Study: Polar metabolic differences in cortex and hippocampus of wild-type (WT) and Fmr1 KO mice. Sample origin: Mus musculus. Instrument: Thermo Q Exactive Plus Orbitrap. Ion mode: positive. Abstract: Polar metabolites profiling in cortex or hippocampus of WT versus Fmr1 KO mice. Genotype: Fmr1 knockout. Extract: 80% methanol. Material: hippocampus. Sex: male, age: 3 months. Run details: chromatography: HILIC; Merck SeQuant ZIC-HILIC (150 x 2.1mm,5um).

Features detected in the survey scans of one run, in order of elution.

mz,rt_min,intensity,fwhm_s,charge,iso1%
263.081,0.76,2.9e4,19,-,-
118.089,0.80,1.2e5,6,-,-
88.079,0.80,6.4e4,42,-,-
465.196,0.80,5.2e4,42,-,-
87.064,0.80,3.2e4,15,-,-
168.069,0.83,6.4e5,7,-,-
73.077,0.83,5.2e5,6,-,-
98.072,0.83,4.0e5,9,-,-
147.984,0.83,2.2e5,19,-,-
232.040,0.83,2.0e5,13,-,-
238.026,0.83,1.6e5,7,-,-
221.034,0.83,8.8e4,10,-,-
112.095,0.83,7.8e4,20,-,-
145.979,0.83,7.4e4,15,-,-
294.254,0.83,7.0e4,42,-,-
166.072,0.83,6.9e4,31,-,-
138.103,0.83,6.4e4,19,-,-
167.081,0.83,6.0e4,22,-,-
264.059,0.83,5.9e4,10,-,-
170.165,0.83,5.8e4,10,-,-
154.097,0.83,5.7e4,26,-,-
302.129,0.83,5.6e4,37,-,-
163.098,0.83,5.6e4,45,-,-
148.087,0.83,5.5e4,44,-,-
394.300,0.83,5.3e4,25,-,-
239.248,0.83,4.7e4,25,-,-
226.180,0.83,4.4e4,41,-,-
203.183,0.83,4.3e4,13,-,-
304.175,0.83,4.0e4,12,-,-
179.118,0.83,3.8e4,15,-,-
173.155,0.83,3.8e4,31,-,-
150.103,0.83,3.7e4,18,-,-
174.149,0.83,3.7e4,53,-,-
185.082,0.83,3.6e4,23,-,-
291.253,0.83,3.4e4,57,-,-
186.124,0.83,3.4e4,28,-,-
282.279,0.83,3.2e4,23,-,-
140.107,0.83,3.1e4,32,-,-
212.033,0.83,2.9e4,20,-,-
118.091,0.85,6.0e4,34,-,-
90.018,0.85,2.8e4,13,-,-
171.157,0.88,4.0e4,22,-,-
285.200,0.88,3.6e4,23,-,-
397.114,0.88,3.4e4,19,-,-
119.086,0.90,4.7e5,31,-,-
252.159,0.93,2.0e4,10,-,-
155.047,0.95,6.8e5,26,-,-
235.080,0.95,4.1e4,69,-,-
260.193,0.95,4.0e4,45,-,-
277.179,0.95,3.0e4,31,-,-
108.056,0.95,2.7e4,29,-,-
131.086,0.97,6.3e5,9,-,-
192.159,0.97,3.4e4,32,-,-
215.094,0.97,3.0e4,9,-,-
151.075,0.97,2.9e4,13,-,-
79.042,0.97,2.4e4,12,-,-
161.111,1.00,2.5e4,18,-,-
104.071,1.02,1.0e6,26,-,-
530.529,1.02,8.4e4,10,-,-
86.060,1.05,3.8e5,10,-,-
290.269,1.05,2.2e4,10,-,-
249.185,1.10,3.5e4,22,-,-
169.097,1.10,2.9e4,16,-,-
177.127,1.10,2.9e4,26,-,-
140.071,1.10,2.6e4,16,-,-
176.107,1.10,2.3e4,10,-,-
137.082,1.12,8.1e4,9,-,-
75.056,1.12,6.9e4,6,-,-
389.345,1.12,4.5e4,16,-,-
281.247,1.12,3.9e4,9,-,-
238.167,1.12,3.8e4,18,-,-
138.066,1.12,3.7e4,16,-,-
295.226,1.12,3.4e4,20,-,-
198.112,1.12,3.3e4,37,-,-
279.232,1.12,3.3e4,35,-,-
332.185,1.12,3.2e4,9,-,-
181.122,1.12,3.2e4,25,-,-
103.087,1.12,3.1e4,19,-,-
167.107,1.12,2.9e4,16,-,-
186.149,1.12,2.9e4,7,-,-
405.199,1.12,2.7e4,25,-,-
209.154,1.12,2.7e4,13,-,-
131.156,1.14,3.8e4,23,-,-
148.097,1.14,3.7e4,28,-,-
235.206,1.14,2.9e4,15,-,-
134.118,1.14,2.8e4,16,-,-
106.087,1.14,2.6e4,25,-,-
284.331,1.17,3.2e4,26,-,-
206.067,1.17,3.0e4,9,-,-
212.105,1.19,5.9e4,23,-,-
212.164,1.19,4.3e4,64,-,-
325.143,1.19,4.0e4,67,-,-
93.041,1.19,3.1e4,31,-,-
119.049,1.19,2.7e4,19,-,-
131.086,1.22,6.5e5,19,-,-
130.164,1.22,8.0e4,13,-,-
171.157,1.22,6.6e4,13,-,-
384.039,1.22,5.6e4,18,-,-
233.915,1.22,4.2e4,12,-,-
123.965,1.22,3.6e4,19,-,-
224.914,1.24,2.4e5,6,-,-
226.913,1.24,1.9e5,6,-,-
167.118,1.24,3.2e4,18,-,-
177.055,1.24,3.1e4,18,-,-
82.066,1.24,3.1e4,25,-,-
239.248,1.24,2.8e4,18,-,-
181.060,1.27,2.5e4,16,-,-
131.162,1.29,7.5e5,39,-,-
96.081,1.29,6.0e4,58,-,-
251.070,1.29,3.7e4,12,-,-
408.244,1.29,3.1e4,7,-,-
158.083,1.31,1.6e5,12,-,-
520.355,1.34,7.1e5,7,1,29
808.559,1.36,8.5e5,9,1,52
880.511,1.36,4.9e5,10,1,69
792.604,1.36,4.1e5,6,1,67
806.541,1.36,3.2e5,6,-,-
883.530,1.36,2.5e5,9,-,-
700.572,1.36,2.4e5,13,1,70
708.576,1.36,2.2e5,10,-,-
858.522,1.36,2.0e5,11,-,-
824.553,1.36,1.9e5,13,1,67
780.528,1.36,1.9e5,10,-,-
900.562,1.36,1.6e5,7,-,-
92.949,1.39,1.1e6,13,-,-
726.587,1.39,1.0e6,11,1,43
530.347,1.39,8.7e5,14,1,35
884.543,1.39,8.2e5,10,-,-
766.559,1.39,8.0e5,10,1,45
708.511,1.39,8.0e5,14,1,49
808.511,1.39,7.9e5,13,1,53
744.598,1.39,7.5e5,11,1,50
736.542,1.39,6.5e5,7,1,52
623.503,1.39,5.9e5,11,1,50
93.060,1.39,5.0e5,13,-,-
810.526,1.39,4.7e5,13,1,49
419.234,1.39,4.0e5,10,-,-
603.535,1.39,3.4e5,13,1,56
558.379,1.39,3.3e5,10,-,-
784.512,1.39,3.3e5,11,1,45
850.521,1.39,3.0e5,10,1,46
749.532,1.39,3.0e5,13,-,-
549.488,1.39,2.5e5,7,-,-
856.511,1.39,2.5e5,10,1,59
740.544,1.39,2.5e5,9,-,-
92.947,1.39,2.4e5,13,-,-
816.573,1.39,2.4e5,14,1,47
900.521,1.39,2.3e5,10,-,-
575.503,1.39,2.1e5,11,1,36
852.536,1.39,2.1e5,10,-,-
597.487,1.39,1.9e5,7,1,45
682.561,1.39,1.8e5,7,-,-
572.358,1.39,1.7e5,10,-,-
251.047,1.39,1.5e5,10,-,-
916.518,1.39,1.4e5,9,-,-
866.517,1.39,1.4e5,7,1,68
771.516,1.39,1.3e5,6,-,-
899.526,1.39,1.3e5,9,-,-
890.637,1.39,1.3e5,7,-,-
868.531,1.39,1.2e5,9,-,-
742.581,1.39,1.2e5,6,-,-
724.571,1.39,1.2e5,7,-,-
933.528,1.39,1.1e5,9,-,-
528.313,1.39,1.1e5,7,-,-
613.519,1.39,1.1e5,6,-,-
93.172,1.39,1.0e5,9,-,-
523.472,1.39,1.0e5,7,-,-
649.519,1.39,8.6e4,6,-,-
651.534,1.41,8.6e5,14,1,54
551.503,1.41,8.3e5,10,1,36
73.828,1.41,7.0e5,11,-,-
607.391,1.41,4.4e5,13,1,43
489.313,1.41,3.7e5,10,1,28
679.448,1.41,3.1e5,10,-,-
313.273,1.41,3.1e5,38,-,-
437.302,1.41,3.0e5,18,-,-
515.328,1.41,2.8e5,13,1,43
760.512,1.41,2.2e5,14,-,-
530.275,1.41,2.1e5,10,-,-
100.509,1.41,1.7e5,13,-,-
440.268,1.41,1.6e5,13,-,-
647.459,1.41,1.6e5,13,-,-
363.171,1.41,1.5e5,11,-,-
647.422,1.41,1.5e5,10,-,-
696.474,1.41,1.4e5,9,-,-
932.513,1.41,1.4e5,10,-,-
842.581,1.41,1.4e5,9,-,-
75.720,1.41,1.3e5,10,-,-
73.940,1.41,1.3e5,9,-,-
440.410,1.41,1.3e5,9,-,-
73.827,1.41,1.2e5,10,-,-
87.615,1.41,1.1e5,11,-,-
90.282,1.41,9.0e4,10,-,-
100.621,1.41,8.2e4,9,-,-
91.055,1.43,1.0e6,47,-,-
483.274,1.43,7.8e5,13,1,37
473.318,1.43,5.0e5,10,1,32
499.333,1.43,3.0e5,10,-,-
467.279,1.43,2.5e5,18,1,50
547.301,1.43,2.2e5,10,-,-
319.190,1.43,1.8e5,24,-,-
516.296,1.43,1.7e5,13,-,-
510.488,1.43,1.5e5,14,-,-
459.265,1.43,1.5e5,7,-,-
340.293,1.43,1.4e5,17,-,-
482.457,1.43,1.0e5,7,-,-
98.618,1.43,9.8e4,10,-,-
165.862,1.43,9.1e4,6,-,-
536.165,1.43,8.5e4,10,-,-
792.669,1.43,8.1e4,14,-,-
582.546,1.43,6.8e4,7,-,-
147.080,1.46,1.1e6,24,1,13
337.201,1.46,1.1e6,18,1,22
335.185,1.46,7.2e5,34,1,29
189.112,1.46,6.4e5,25,-,-
427.251,1.46,4.2e5,20,1,34
351.180,1.46,3.2e5,13,-,-
384.383,1.46,3.2e5,23,-,-
73.715,1.46,3.1e5,13,-,-
368.352,1.46,3.1e5,21,-,-
409.271,1.46,2.2e5,21,-,-
526.410,1.46,2.1e5,14,-,-
610.184,1.46,1.9e5,14,-,-
354.336,1.46,1.8e5,18,-,-
428.355,1.46,1.7e5,21,-,-
396.420,1.46,1.5e5,17,-,-
438.379,1.46,1.5e5,14,-,-
786.526,1.46,1.5e5,13,-,-
440.446,1.46,1.4e5,7,-,-
457.286,1.46,1.4e5,10,-,-
482.405,1.46,1.3e5,11,-,-
694.464,1.46,1.2e5,7,-,-
475.261,1.46,1.1e5,9,-,-
513.349,1.46,1.1e5,9,-,-
776.556,1.46,1.0e5,11,-,-
660.432,1.46,9.8e4,9,-,-
84.725,1.46,9.7e4,13,-,-
454.425,1.46,8.3e4,7,-,-
326.341,1.48,9.4e5,21,1,23
840.575,1.48,8.4e5,20,1,39
340.357,1.48,7.9e5,21,-,-
149.096,1.48,7.0e5,37,-,-
782.569,1.48,7.0e5,14,1,50
517.280,1.48,6.4e5,18,1,31
424.451,1.48,6.3e5,18,1,30
452.482,1.48,6.2e5,21,1,37
386.341,1.48,4.3e5,18,1,37
385.273,1.48,4.1e5,27,-,-
806.571,1.48,3.6e5,11,1,55
497.253,1.48,2.2e5,17,-,-
411.287,1.48,1.8e5,17,-,-
481.258,1.48,1.7e5,16,-,-
748.526,1.48,1.7e5,13,-,-
370.368,1.48,1.5e5,18,-,-
663.575,1.48,1.4e5,16,-,-
438.467,1.48,1.4e5,16,-,-
412.415,1.48,1.4e5,11,-,-
356.352,1.48,1.4e5,13,-,-
468.477,1.48,1.3e5,8,-,-
592.372,1.48,1.3e5,13,-,-
614.385,1.48,1.3e5,6,-,-
370.331,1.48,1.1e5,10,-,-
429.314,1.48,1.1e5,13,-,-
516.426,1.48,1.1e5,7,-,-
496.472,1.48,9.6e4,10,-,-
468.389,1.48,9.5e4,6,-,-
511.303,1.48,9.4e4,8,-,-
974.770,1.48,8.1e4,8,-,-
339.289,1.51,6.0e5,30,-,-
341.305,1.51,4.0e5,38,-,-
706.538,1.51,3.4e5,33,1,47
513.248,1.51,2.9e5,23,-,-
515.263,1.51,2.5e5,25,-,-
984.556,1.51,2.1e5,7,1,64
810.680,1.51,1.9e5,37,1,57
546.342,1.51,1.9e5,13,-,-
439.342,1.51,1.6e5,13,-,-
967.531,1.51,1.5e5,6,-,-
534.306,1.51,1.4e5,11,-,-
412.251,1.51,1.4e5,7,-,-
435.287,1.51,1.4e5,14,-,-
506.529,1.51,1.3e5,8,-,-
410.435,1.51,1.2e5,16,-,-
684.202,1.51,1.0e5,10,-,-
87.839,1.51,8.7e4,8,-,-
146.980,1.53,1.1e6,6,-,-
592.324,1.53,6.7e5,35,-,-
699.245,1.53,6.6e5,11,1,34
421.317,1.53,5.9e5,25,1,35
732.554,1.53,5.1e5,16,1,56
810.600,1.53,3.7e5,11,1,44
610.335,1.53,3.0e5,33,-,-
666.433,1.53,2.7e5,33,-,-
605.550,1.53,2.7e5,45,1,41
505.411,1.53,2.7e5,11,-,-
940.999,1.53,2.1e5,6,-,-
773.944,1.53,2.0e5,14,2,83
758.568,1.53,2.0e5,10,-,-
557.287,1.53,1.8e5,16,-,-
532.290,1.53,1.6e5,14,-,-
730.591,1.53,1.6e5,10,-,-
443.408,1.53,1.4e5,16,-,-
369.190,1.53,1.3e5,25,-,-
340.321,1.53,1.2e5,7,-,-
424.363,1.53,9.8e4,8,-,-
73.025,1.55,3.0e5,10,-,-
736.575,1.55,2.7e5,40,-,-
393.259,1.55,1.5e5,16,-,-
800.660,1.55,1.2e5,17,-,-
84.509,1.55,9.1e4,7,-,-
786.600,1.58,1.6e5,23,-,-
341.360,1.58,1.5e5,20,-,-
470.435,1.60,6.4e5,23,1,34
494.529,1.60,4.2e5,25,1,33
442.404,1.60,4.1e5,21,-,-
336.326,1.60,3.2e5,24,-,-
354.373,1.60,3.0e5,28,-,-
968.768,1.60,1.9e5,18,1,90
466.498,1.60,1.8e5,18,-,-
270.279,1.62,1.1e6,24,1,21
300.253,1.62,1.1e6,25,1,18
256.263,1.62,1.1e6,24,-,-
372.293,1.62,9.5e5,24,1,27
536.576,1.62,8.8e5,28,1,43
480.514,1.62,7.3e5,24,1,42
812.654,1.62,7.2e5,21,1,60
522.560,1.62,7.2e5,24,-,-
795.628,1.62,4.7e5,18,1,43
299.258,1.62,4.5e5,16,-,-
314.269,1.62,3.8e5,31,-,-
662.571,1.62,3.5e5,21,-,-
310.310,1.62,3.0e5,24,-,-
564.535,1.62,2.6e5,24,-,-
296.295,1.62,2.4e5,14,-,-
328.321,1.62,2.3e5,27,-,-
593.328,1.62,2.3e5,28,-,-
918.986,1.62,1.9e5,11,-,-
283.263,1.62,1.7e5,17,-,-
337.273,1.62,1.6e5,18,-,-
256.081,1.62,1.6e5,8,-,-
302.269,1.62,1.6e5,17,-,-
657.292,1.62,1.4e5,7,-,-
891.657,1.62,1.2e5,13,-,-
602.338,1.62,9.8e4,8,-,-
281.247,1.65,5.8e5,17,-,-
344.261,1.65,3.0e5,23,-,-
303.231,1.65,2.9e5,11,-,-
880.716,1.65,2.8e5,31,1,86
660.242,1.65,2.7e5,18,-,-
944.768,1.65,1.5e5,7,-,-
550.547,1.65,1.4e5,7,-,-
534.560,1.65,1.4e5,10,-,-
415.211,1.65,1.3e5,8,-,-
81.618,1.65,9.2e4,8,-,-
922.784,1.67,3.8e5,27,1,65
897.772,1.67,2.2e5,48,-,-
898.782,1.67,2.1e5,46,-,-
453.369,1.67,2.0e5,16,-,-
568.340,1.67,2.0e5,27,-,-
376.305,1.67,1.9e5,14,-,-
258.256,1.67,1.9e5,10,-,-
782.649,1.67,1.4e5,33,-,-
230.248,1.69,1.1e6,21,1,18
570.282,1.69,9.9e5,28,1,30
242.248,1.69,9.7e5,27,-,-
256.227,1.69,5.5e5,24,-,-
253.216,1.69,5.1e5,17,-,-
265.179,1.69,3.4e5,21,-,-
191.179,1.69,3.4e5,25,-,-
523.564,1.69,3.3e5,21,-,-
288.199,1.69,3.3e5,16,-,-
271.226,1.69,3.0e5,17,-,-
197.081,1.69,3.0e5,33,-,-
254.248,1.69,3.0e5,34,-,-
860.313,1.69,2.7e5,30,-,-
287.241,1.69,2.4e5,20,-,-
263.237,1.69,2.3e5,13,-,-
287.149,1.69,1.9e5,11,-,-
313.237,1.69,1.8e5,17,-,-
257.267,1.69,1.8e5,20,-,-
385.306,1.69,1.6e5,13,-,-
270.243,1.69,1.6e5,18,-,-
872.644,1.69,1.5e5,13,-,-
214.216,1.72,8.0e5,23,-,-
299.162,1.72,8.0e5,11,-,-
263.200,1.72,6.7e5,16,-,-
304.175,1.72,6.5e5,25,-,-
332.279,1.72,6.0e5,23,-,-
526.314,1.72,5.0e5,33,1,32
282.279,1.72,4.0e5,34,-,-
297.242,1.72,3.6e5,20,-,-
171.138,1.72,3.1e5,23,-,-
279.232,1.72,3.0e5,20,-,-
584.327,1.72,2.9e5,30,-,-
298.274,1.72,2.5e5,20,-,-
235.205,1.72,2.0e5,20,-,-
564.607,1.72,2.0e5,25,-,-
281.211,1.72,2.0e5,13,-,-
285.206,1.72,2.0e5,7,-,-
367.175,1.72,1.9e5,23,-,-
